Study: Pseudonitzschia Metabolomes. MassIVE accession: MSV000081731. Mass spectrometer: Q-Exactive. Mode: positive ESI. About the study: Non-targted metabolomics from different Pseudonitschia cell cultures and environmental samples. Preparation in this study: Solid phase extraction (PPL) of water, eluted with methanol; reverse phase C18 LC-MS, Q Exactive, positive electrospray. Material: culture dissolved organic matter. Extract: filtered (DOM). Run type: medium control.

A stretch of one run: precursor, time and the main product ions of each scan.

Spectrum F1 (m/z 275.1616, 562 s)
strong (>30%): 210.9510 275.1620
medium (5-30%): 84.9599 227.2564 228.9617
weak (<5%): 102.0914 102.9705 106.0863 189.1031 192.9404 208.9554 233.9668

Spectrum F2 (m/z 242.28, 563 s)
strong (>30%): 130.1592 208.9797 218.9645 236.9746
medium (5-30%): 131.9744 159.9695 177.9796 188.9732 190.9685 200.9962 206.9836
weak (<5%): 125.0027 173.9230

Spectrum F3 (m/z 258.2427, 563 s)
strong (>30%): 258.2429
medium (5-30%): 76.0396 212.2376
weak (<5%): 85.0650 85.1014 95.0857 121.1012 163.1485 216.9684 223.1703 226.1809 234.9340 241.1790

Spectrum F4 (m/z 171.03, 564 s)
strong (>30%): 97.0077 120.0237 130.0081 148.0186
medium (5-30%): 78.9973
weak (<5%): 89.0711 102.0131

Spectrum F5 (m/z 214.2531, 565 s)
strong (>30%): 149.9407 208.9796 214.2533
medium (5-30%): 90.9034 122.0194 131.9300 132.0038 150.0145 167.9509 172.9568 188.9733 190.9685 206.9840
weak (<5%): 102.0011 170.9627 173.0306 178.9890 191.0246

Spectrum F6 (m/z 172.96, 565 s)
strong (>30%): 122.0192 150.0142
medium (5-30%): 99.0033 132.0036
weak (<5%): 97.0076 145.0353 149.9405

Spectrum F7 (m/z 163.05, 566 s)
strong (>30%): 140.0299 163.0461
medium (5-30%): 122.0193 138.0342
weak (<5%): 97.0078 139.9858

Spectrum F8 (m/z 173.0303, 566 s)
strong (>30%): 122.0192 150.0141
medium (5-30%): 99.0032 132.0035 173.0301
weak (<5%): 97.0076 145.0353

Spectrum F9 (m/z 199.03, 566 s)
strong (>30%): 106.9920 125.0026 158.0031
medium (5-30%): 97.0077 176.0136
weak (<5%): 78.9972 130.0079 148.0186

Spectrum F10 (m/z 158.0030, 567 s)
strong (>30%): 97.0077 106.9920 125.0025
medium (5-30%): 78.9972 148.0185
weak (<5%): 120.0236 130.0079

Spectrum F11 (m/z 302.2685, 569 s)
strong (>30%): 116.0707 302.2686
medium (5-30%): 102.0551
weak (<5%): 86.0602 224.2375 284.2580

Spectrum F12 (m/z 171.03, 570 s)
strong (>30%): 97.0078 120.0237 130.0081 148.0186
medium (5-30%): 78.9973
weak (<5%): 89.0711 102.0130

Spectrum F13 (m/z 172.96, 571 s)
strong (>30%): 122.0192 150.0142
medium (5-30%): 99.0032 132.0035
weak (<5%): 97.0076 104.0085 145.0353 149.9405

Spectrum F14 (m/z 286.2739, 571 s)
strong (>30%): 268.2636 286.2741
medium (5-30%): 86.0603 100.0758

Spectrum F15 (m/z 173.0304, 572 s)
strong (>30%): 122.0192 150.0142
medium (5-30%): 99.0033 132.0036 173.0302
weak (<5%): 97.0076 145.0353

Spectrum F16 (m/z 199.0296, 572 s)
strong (>30%): 106.9920 125.0026 158.0031
medium (5-30%): 97.0077 176.0136
weak (<5%): 78.9972 130.0079 148.0186

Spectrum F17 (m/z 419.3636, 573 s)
strong (>30%): 105.0701 117.0699 131.0860 384.3268
medium (5-30%): 91.0542 95.0856 97.0652 123.0807 145.1014 149.0970 149.1330 159.1170 202.9896 331.2245 355.3008 376.2617 401.3527
weak (<5%): 81.0701 107.0858 121.1014 143.0856 157.1014 173.1335 187.1474 225.1649 239.1763 367.2990 404.0615

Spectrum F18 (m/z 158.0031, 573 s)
strong (>30%): 97.0077 106.9920 125.0025
medium (5-30%): 78.9972 148.0185
weak (<5%): 120.0237 130.0079

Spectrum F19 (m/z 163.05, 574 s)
strong (>30%): 140.0299 163.0461
medium (5-30%): 122.0193 138.0344
weak (<5%): 97.0077 105.0336 139.9857

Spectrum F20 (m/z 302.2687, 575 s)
strong (>30%): 116.0707 302.2688
medium (5-30%): 102.0550
weak (<5%): 88.0759 93.0704 95.0856 109.1012 131.0854 132.0889 153.0907 169.1047 241.2163 253.1801 256.1768 284.2579

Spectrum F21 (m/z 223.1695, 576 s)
strong (>30%): 107.0856 147.1169 163.1483 205.1589
medium (5-30%): 81.0701 93.0700 95.0856 97.0649 105.0699 119.0856 121.1012 135.1168 145.1013 149.0235 161.1327 176.9807 187.1483 199.9967 223.1695
weak (<5%): 79.0544 99.0805 109.1013 123.1169 133.1012 149.0962 163.1118 165.1274 181.1588

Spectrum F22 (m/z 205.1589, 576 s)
strong (>30%): 107.0857 113.9638 119.0857 145.1014 147.1170 161.1328 163.1484 187.1485 205.1590
medium (5-30%): 81.0701 93.0700 95.0857 97.0650 105.0701 109.1013 121.1014 131.0857 131.9744 133.1013 135.0804 135.1169 149.0237 149.0964 154.9904 159.1173 163.1121
weak (<5%): 91.0542 99.0806

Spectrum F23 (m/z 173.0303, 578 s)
strong (>30%): 122.0192 150.0142
medium (5-30%): 99.0033 132.0035 173.0301
weak (<5%): 97.0076 145.0353

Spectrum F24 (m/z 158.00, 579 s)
strong (>30%): 97.0077 106.9920 125.0026
medium (5-30%): 78.9972 148.0186
weak (<5%): 120.0237 130.0079

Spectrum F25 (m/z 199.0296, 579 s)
strong (>30%): 106.9920 125.0026 158.0031 176.0136
medium (5-30%): 97.0077 111.1169 148.0186
weak (<5%): 78.9972 130.0080

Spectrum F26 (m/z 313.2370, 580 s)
strong (>30%): 95.0857 109.1013 123.1169
medium (5-30%): 81.0701 83.0857 85.0650 97.0650 97.1013 107.0856 111.1169 115.0755 121.1013 125.0962 127.1118 135.1169 137.1327 143.1069 149.1328 151.1483 171.1020 191.1796 207.2109 231.2111 249.2214 267.2320 268.2637 295.2264
weak (<5%): 143.0704

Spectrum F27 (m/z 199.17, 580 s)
strong (>30%): 106.9920 125.0026 158.0031
medium (5-30%): 97.0077 111.1169 176.0136
weak (<5%): 78.9972 130.0080 148.0186

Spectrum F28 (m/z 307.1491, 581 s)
strong (>30%): 98.9843 111.1170
medium (5-30%): 126.9984 174.9928 195.0610 202.9890 209.0769 237.1081 243.0202 279.1552
weak (<5%): 81.0701 83.0855 95.0856 107.0857 109.0652 113.0597 119.0856 121.1015 123.0806 137.0967 161.0960 169.0453 169.0865 179.1065 214.9898 289.1796 307.1521

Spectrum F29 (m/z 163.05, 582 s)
strong (>30%): 140.0300 163.0462
medium (5-30%): 122.0194 138.0343
weak (<5%): 97.0077 139.9860

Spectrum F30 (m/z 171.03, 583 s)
strong (>30%): 97.0078 120.0238 130.0081 148.0187
medium (5-30%): 78.9973
weak (<5%): 89.0711 102.0131 143.0396

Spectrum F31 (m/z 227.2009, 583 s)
strong (>30%): 83.0858 95.0857 107.0856 109.1013 121.1013 123.1169 135.1170 149.1328 151.1483 191.1796
medium (5-30%): 81.0701 85.0650 93.0700 97.1014 99.0806 100.1122 111.1170 125.0963 127.1118 139.1120 153.1276 209.1668 227.2009
weak (<5%): 111.0807 113.0962 165.1640 167.1435 209.1887

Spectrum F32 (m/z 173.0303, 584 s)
strong (>30%): 122.0192 150.0142
medium (5-30%): 99.0033 132.0036 173.0302
weak (<5%): 97.0076 145.0353

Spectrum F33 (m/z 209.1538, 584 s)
strong (>30%): 93.0700 107.0857 109.1013 121.1013 149.1328 163.1484 209.1539
medium (5-30%): 79.0545 81.0701 83.0858 95.0856 123.1170 125.0963 135.0805 135.1170 139.0756 153.0912 173.1328 191.1434
weak (<5%): 83.0494 91.0543 97.0649 105.0700 111.0807 125.0600 147.1172 149.0963 167.1071

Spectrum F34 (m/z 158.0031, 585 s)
strong (>30%): 97.0077 106.9920 125.0026
medium (5-30%): 78.9972 148.0186
weak (<5%): 120.0237 130.0079

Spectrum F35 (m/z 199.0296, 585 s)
strong (>30%): 106.9921 125.0026 158.0031 176.0136
medium (5-30%): 97.0077 148.0186
weak (<5%): 78.9972 130.0080

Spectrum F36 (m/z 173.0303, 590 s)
strong (>30%): 122.0192 150.0141
medium (5-30%): 99.0032 132.0035 173.0300
weak (<5%): 97.0076 104.0084 145.0352

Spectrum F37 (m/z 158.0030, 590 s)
strong (>30%): 97.0076 106.9920 125.0025
medium (5-30%): 78.9972 148.0185
weak (<5%): 120.0236 130.0079 158.0030

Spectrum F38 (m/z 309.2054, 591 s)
strong (>30%): 121.1013 123.0805 163.1118 251.1643
medium (5-30%): 93.0700 95.0858 97.0648 107.0856 109.0650 109.1011 111.0806 113.0599 119.0857 125.0965 133.1011 135.1169 137.0961 139.1118 145.1014 147.1170 153.0910 159.1175 175.1122 187.1485 191.1438 215.1435 291.1946 309.2047

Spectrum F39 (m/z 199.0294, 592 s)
strong (>30%): 106.9920 125.0026 158.0030 176.0135
medium (5-30%): 97.0077 148.0186
weak (<5%): 78.9972 130.0079

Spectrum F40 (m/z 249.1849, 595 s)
strong (>30%): 213.1640 249.1848
medium (5-30%): 95.0856 107.0857 109.1015 119.0858 121.1014 133.1013 147.1170 161.1326 163.1486 165.1277 171.1171 173.1327 177.1642 184.9695 189.1640 203.1799 207.1748 221.1901 231.1747
weak (<5%): 81.0700 122.0729 145.1012 157.1017 189.1274 221.1332 225.9308

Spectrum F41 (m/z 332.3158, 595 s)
strong (>30%): 149.0599
medium (5-30%): 105.0336 122.0812 332.3159

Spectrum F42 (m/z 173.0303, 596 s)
strong (>30%): 122.0192 150.0141
medium (5-30%): 99.0032 132.0035 173.0301
weak (<5%): 97.0076 145.0353

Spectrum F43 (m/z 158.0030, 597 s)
strong (>30%): 97.0077 106.9920 125.0026
medium (5-30%): 78.9973 148.0186
weak (<5%): 120.0237 130.0080

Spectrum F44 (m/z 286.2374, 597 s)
strong (>30%): 254.2116
medium (5-30%): 81.0701 95.0856 109.1013 121.1013 135.1169 191.1795 208.2063 209.1903
weak (<5%): 83.0857 85.1014 93.0699 97.0650 97.1013 107.0857 111.1169 123.1169 124.1120 138.1279 149.1326 152.1435 166.1594 201.1641 218.1909 226.2164 236.2011

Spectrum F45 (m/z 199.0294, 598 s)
strong (>30%): 106.9920 125.0026 158.0031 176.0136
medium (5-30%): 97.0077 148.0186
weak (<5%): 78.9972 130.0080

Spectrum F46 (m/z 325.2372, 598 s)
strong (>30%): 137.0962 151.1484 261.2213 279.2318 289.2159 307.2264 325.2355
medium (5-30%): 81.0702 95.0856 97.0650 97.1013 107.0856 109.1013 111.0802 113.0600 119.0851 121.1013 123.1170 135.1170 137.1327 151.1121 155.1070 161.1331 165.1281 177.1275 179.1433 195.1378 271.2055

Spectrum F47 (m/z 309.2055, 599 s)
strong (>30%): 111.0807 121.1013 123.0805 251.1644
medium (5-30%): 81.0701 93.0700 95.0858 107.0854 109.1014 113.0596 119.0861 125.0964 133.1017 135.1168 137.0965 139.1120 141.0911 145.1013 147.1169 153.0914 159.1171 163.1120 187.1485 191.1434 215.1439 273.1856 291.1959 309.2065

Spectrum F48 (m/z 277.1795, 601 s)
strong (>30%): 147.0442 165.0549 221.1176
medium (5-30%): 203.1068 259.1693
weak (<5%): 89.0598 212.9469 230.9575 277.1793

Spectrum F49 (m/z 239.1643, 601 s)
strong (>30%): 93.0700 119.0856 161.1327 193.1589 207.1383 239.1637
medium (5-30%): 81.0701 83.0858 95.0856 105.0700 107.0857 109.0650 109.1013 121.1011 123.0803 123.1168 133.1012 135.1168 139.1119 147.1169 151.0760 163.1120 163.1483 165.0912 165.1279 179.1433 189.1275 221.1543

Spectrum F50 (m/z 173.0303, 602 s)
strong (>30%): 122.0192 150.0142
medium (5-30%): 99.0032 132.0035 173.0301
weak (<5%): 97.0076 145.0353

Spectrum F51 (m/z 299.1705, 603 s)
strong (>30%): 276.1549 282.2789
medium (5-30%): 95.0856 258.2792
weak (<5%): 81.0701 83.0857 97.1009 105.0698 107.0857 109.1012 119.0855 121.1011 251.1234 253.1947 258.1456 267.1956
